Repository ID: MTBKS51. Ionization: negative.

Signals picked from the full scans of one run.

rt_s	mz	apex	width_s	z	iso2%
857	669.512	1.3e1	4	-	-
858	607.255	1.4e1	7	-	-
858	683.515	1.8e1	5	-	-
858	885.664	1.4e1	7	-	-
859	100.931	6.3e1	29	-	-
859	159.870	2.3e1	4	-	-
859	411.257	3.2e1	6	-	-
859	465.338	2.6e1	4	-	-
859	873.658	9.1e0	3	-	-
860	160.839	1.9e1	6	-	-
860	208.815	1.0e1	3	-	-
860	102.911	8.7e0	4	-	-
861	176.829	1.7e1	3	-	-
861	184.859	1.2e1	7	-	-
861	406.262	3.5e1	4	-	-
861	101.936	1.1e1	3	-	-
861	184.852	9.1e0	4	-	-
862	684.490	1.4e1	5	-	-
863	316.733	2.0e1	7	-	-
863	874.674	1.4e1	4	-	-
863	265.147	1.4e1	5	-	-
863	174.829	6.8e1	79	-	-
863	485.279	6.4e1	9	-	-
863	136.876	6.1e1	32	-	-
863	138.871	4.3e1	21	-	-
863	117.926	2.7e1	7	-	-
863	197.809	2.3e1	10	-	-
863	904.690	1.8e1	5	-	-
863	102.942	1.4e1	6	-	-
864	917.654	1.6e1	5	-	-
864	353.213	1.5e1	4	-	-
864	339.206	1.1e1	5	-	-
864	136.871	5.0e1	4	-	-
864	101.930	1.2e1	4	-	-
865	180.861	2.3e1	12	-	-
866	140.867	1.8e1	7	-	-
866	888.672	1.0e1	4	-	-
866	328.742	7.3e0	4	-	-
866	118.898	1.1e1	9	-	-
866	113.925	9.1e0	4	-	-
867	406.264	3.8e1	6	-	-
867	178.863	2.2e1	9	-	-
867	326.757	1.9e1	4	-	-
867	160.839	1.6e1	6	-	-
868	182.864	2.0e1	3	-	-
869	451.333	2.7e1	6	-	-
869	683.515	2.1e1	7	-	-
869	885.667	1.4e1	5	-	-
870	263.163	4.0e1	8	-	-
870	114.936	2.2e1	6	-	-
870	182.856	2.1e1	4	-	-
870	162.839	2.0e1	6	-	-
870	137.008	1.6e1	5	-	-
872	481.331	2.2e1	4	-	-
872	293.175	7.1e1	5	-	-
872	915.669	2.3e1	7	-	-
872	112.983	1.9e1	7	-	-
872	101.933	1.2e1	3	-	-
873	485.282	5.9e1	6	-	-
873	407.266	1.5e1	5	-	-
873	887.678	2.6e1	7	-	-
874	411.257	1.8e1	4	-	-
874	159.872	1.9e1	15	-	-
874	508.955	1.2e1	6	-	-
875	325.184	6.5e1	47	-	-
875	117.929	2.7e1	9	-	-
875	873.665	1.8e1	5	-	-
875	495.329	1.4e1	4	-	-
875	294.178	1.3e1	6	-	-
875	206.830	9.8e0	3	-	-
876	136.871	5.0e1	5	-	-
876	197.812	2.5e1	7	-	-
876	102.912	1.4e1	5	-	-
876	329.118	1.3e1	6	-	-
877	263.167	5.1e1	9	-	-
877	683.496	2.6e1	5	-	-
877	318.737	1.9e1	7	-	-
877	199.808	1.6e1	6	-	-
877	293.178	7.3e1	18	-	-
877	176.828	1.9e1	10	-	-
877	140.872	1.1e1	4	-	-
878	669.501	2.6e1	8	-	-
878	182.862	2.0e1	10	-	-
878	195.812	1.6e1	6	-	-
878	481.333	2.4e1	5	-	-
878	322.757	1.0e1	4	-	-
879	943.657	1.4e1	4	-	-
879	904.676	2.1e1	6	-	-
879	447.235	1.5e1	4	-	-
879	429.290	8.1e0	3	-	-
880	406.267	3.7e1	5	-	-
880	328.754	1.2e1	6	-	-
881	465.341	3.2e1	5	-	-
881	138.870	3.2e1	3	-	-
881	114.938	1.7e1	6	-	-
881	102.937	1.5e1	12	-	-
881	135.897	1.4e1	6	-	-
882	197.813	2.5e1	5	-	-
882	178.861	2.2e1	5	-	-
882	208.823	1.3e1	8	-	-
